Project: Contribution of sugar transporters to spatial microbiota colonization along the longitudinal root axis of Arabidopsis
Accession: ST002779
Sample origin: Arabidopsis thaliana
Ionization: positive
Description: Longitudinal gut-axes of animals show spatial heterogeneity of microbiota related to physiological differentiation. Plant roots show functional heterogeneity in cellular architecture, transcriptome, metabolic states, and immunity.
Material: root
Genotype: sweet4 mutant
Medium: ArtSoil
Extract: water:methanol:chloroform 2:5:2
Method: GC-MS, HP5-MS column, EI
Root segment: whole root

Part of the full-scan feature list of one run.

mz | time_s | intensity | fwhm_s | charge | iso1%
163.0 | 307 | 7.6e4 | 1 | 1 | 17
171.1 | 309 | 9.8e5 | 1 | 1 | 18
78.0 | 309 | 7.4e4 | 2 | - | -
186.1 | 309 | 6.4e4 | 1 | 1 | 19
155.0 | 309 | 3.1e4 | 1 | 1 | 18
151.0 | 309 | 2.3e5 | 1 | 1 | 15
258.0 | 309 | 5.2e4 | 1 | 1 | 19
204.1 | 309 | 4.9e4 | 1 | 1 | 19
131.0 | 309 | 4.9e4 | 2 | - | -
66.0 | 309 | 3.1e4 | 2 | - | -
204.1 | 319 | 3.2e4 | 1 | 1 | 18
214.0 | 320 | 1.0e5 | 1 | 1 | 13
229.1 | 320 | 4.1e4 | 1 | 1 | 14
103.0 | 320 | 3.6e4 | 1 | - | -
184.0 | 320 | 2.3e5 | 1 | 1 | 11
73.1 | 322 | 4.7e5 | 2 | 1 | 11
200.1 | 322 | 4.3e5 | 1 | 1 | 12
108.0 | 322 | 5.7e4 | 1 | 1 | 10
89.0 | 322 | 5.2e4 | 1 | - | -
199.0 | 322 | 4.2e4 | 2 | - | -
88.1 | 322 | 3.7e4 | 1 | - | -
80.0 | 322 | 3.1e4 | 1 | - | -
191.1 | 323 | 5.0e4 | 1 | 1 | 17
103.0 | 323 | 3.4e4 | 2 | - | -
281.0 | 324 | 7.1e4 | 1 | 1 | 27
221.1 | 324 | 9.0e4 | 1 | 1 | 21
71.1 | 331 | 4.0e4 | 1 | - | -
85.1 | 331 | 3.0e4 | 1 | - | -
155.0 | 331 | 3.8e4 | 1 | 1 | 14
81.1 | 331 | 3.0e4 | 1 | 1 | 10
113.0 | 334 | 3.9e4 | 1 | 1 | 12
71.1 | 345 | 4.4e4 | 1 | - | -
102.1 | 349 | 3.1e4 | 3 | - | -
131.1 | 352 | 5.2e4 | 2 | - | -
152.0 | 356 | 2.7e5 | 1 | 1 | 13
166.0 | 356 | 3.8e4 | 1 | - | -
167.0 | 356 | 3.2e4 | 1 | 1 | 18
207.0 | 358 | 1.4e5 | 1 | 1 | 21
295.1 | 358 | 4.5e4 | 1 | 1 | 30
85.1 | 368 | 4.5e4 | 2 | - | -
